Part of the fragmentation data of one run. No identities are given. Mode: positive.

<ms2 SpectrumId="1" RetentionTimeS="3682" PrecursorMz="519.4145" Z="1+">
<Mz>193.0906 235.2426 387.3306 445.4055 453.5260 459.3360 461.4443 469.5214 475.3872 483.5337 491.6811 501.5378 502.4618 511.0283</Mz>
<int>4.3 4.1 3.7 4.9 7.8 7.9 5.6 23.1 7.4 17.4 5.0 100.0 19.5 5.5</int>
</ms2>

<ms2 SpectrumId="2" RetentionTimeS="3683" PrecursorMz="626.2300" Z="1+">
<Mz>149.0446 221.0838 222.0841 223.0804 225.0423 226.0422 227.0387 239.0945 241.0905 281.0507 295.1026 297.0997 299.0613 301.0591</Mz>
<int>56.3 100.0 27.9 44.6 87.9 24.1 33.7 52.1 22.9 18.3 28.8 32.1 30.2 22.7</int>
</ms2>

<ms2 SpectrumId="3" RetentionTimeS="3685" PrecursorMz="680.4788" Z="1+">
<Mz>579.8135 582.2014 593.6066 620.5120 621.4474 622.6377 623.6443 624.6743 635.8245 644.5545 645.6291 662.5805 663.6517 671.3754</Mz>
<int>4.1 4.4 5.3 10.1 5.6 13.9 4.9 23.0 6.5 4.8 7.4 100.0 62.0 5.1</int>
</ms2>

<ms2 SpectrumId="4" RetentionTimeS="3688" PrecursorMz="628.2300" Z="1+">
<Mz>221.1343 222.1515 223.1033 295.1907 296.1954 297.1868 299.1920 341.3829 371.1815 372.2276 373.2214 445.3054 609.7718 611.1514</Mz>
<int>14.0 9.2 20.2 9.7 9.4 18.6 8.6 28.2 19.3 11.6 14.8 8.1 9.3 100.0</int>
</ms2>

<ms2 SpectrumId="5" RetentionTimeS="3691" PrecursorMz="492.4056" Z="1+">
<Mz>432.4926 434.4608 447.4263 474.5686 475.4716 484.0881</Mz>
<int>2.8 2.2 100.0 17.6 9.6 2.7</int>
</ms2>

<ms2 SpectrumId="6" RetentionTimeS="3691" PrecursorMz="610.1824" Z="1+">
<Mz>149.0447 167.0552 221.0840 239.0946 266.9988 281.0510 283.2630 285.0095 299.0616 344.9761 355.0696 400.9840 415.0365 418.9949</Mz>
<int>15.5 4.1 25.4 13.2 4.4 13.5 13.1 25.4 19.1 4.9 100.0 10.8 9.4 6.7</int>
</ms2>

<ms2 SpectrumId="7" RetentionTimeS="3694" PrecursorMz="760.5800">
<Mz>184.1088 281.1621 282.1805 283.1064 430.2635 431.2390 503.2267 504.3462 505.2550 619.8125 700.6694 742.1996 742.9478 743.8380</Mz>
<int>100.0 7.3 4.2 3.8 2.7 4.0 3.5 5.0 9.6 4.5 4.0 4.7 14.8 6.9</int>
</ms2>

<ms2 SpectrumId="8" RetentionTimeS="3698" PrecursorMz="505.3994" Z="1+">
<Mz>253.2611 283.1966 415.4304 445.2796 447.5083 455.6552 459.4470 460.4528 462.5415 469.5696 477.8655 487.5779 488.5386 497.0599</Mz>
<int>5.0 6.5 3.8 6.9 6.7 14.4 4.1 6.9 7.1 25.1 5.5 100.0 11.1 13.3</int>
</ms2>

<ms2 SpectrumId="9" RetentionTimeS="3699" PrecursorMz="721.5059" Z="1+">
<Mz>184.0558 185.0695 580.7287 606.6448 623.6526 661.5369 662.4855 663.5216 675.7126 685.6434 686.9119 702.8270 703.7233 704.7190</Mz>
<int>100.0 9.9 9.3 32.0 19.4 21.7 7.6 8.3 9.5 13.9 8.6 25.7 45.0 30.1</int>
</ms2>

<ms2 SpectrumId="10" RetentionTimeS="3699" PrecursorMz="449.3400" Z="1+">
<Mz>141.1010 142.1089 143.0886 289.1591 290.2297 291.2554 308.3521 309.3363 389.3638 391.2900 413.4749 419.1567 431.3946 433.3182</Mz>
<int>65.8 62.2 12.5 34.3 91.7 77.3 31.3 40.5 20.2 15.5 15.1 27.0 100.0 21.1</int>
</ms2>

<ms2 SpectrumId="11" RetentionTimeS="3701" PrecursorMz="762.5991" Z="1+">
<Mz>184.0418 184.9233 506.4824 577.5952 702.5826 744.8118 745.8229</Mz>
<int>100.0 5.5 3.0 4.9 2.8 6.8 10.9</int>
</ms2>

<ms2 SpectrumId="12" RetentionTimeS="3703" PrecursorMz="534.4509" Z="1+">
<Mz>343.3749 447.3112 461.4437 474.4009 475.4156 476.5080 484.7056 489.6752 498.6557 499.5113 504.4542 516.5764 517.5114 525.7244</Mz>
<int>5.3 14.8 4.4 18.4 9.5 13.3 6.8 5.4 11.1 9.3 4.6 100.0 88.4 7.3</int>
</ms2>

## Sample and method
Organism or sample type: Mus musculus; MERS coronavirus
Mass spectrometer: LTQ Orbitrap Velos
Method: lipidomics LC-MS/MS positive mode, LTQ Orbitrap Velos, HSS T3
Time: day 7
Strain: C57BL/6J-hDPP4
Dose: 5x10^4 pfu
Treatment: icMERS-CoV MA1 infection, 5x10^4 pfu
Material: lung
Study: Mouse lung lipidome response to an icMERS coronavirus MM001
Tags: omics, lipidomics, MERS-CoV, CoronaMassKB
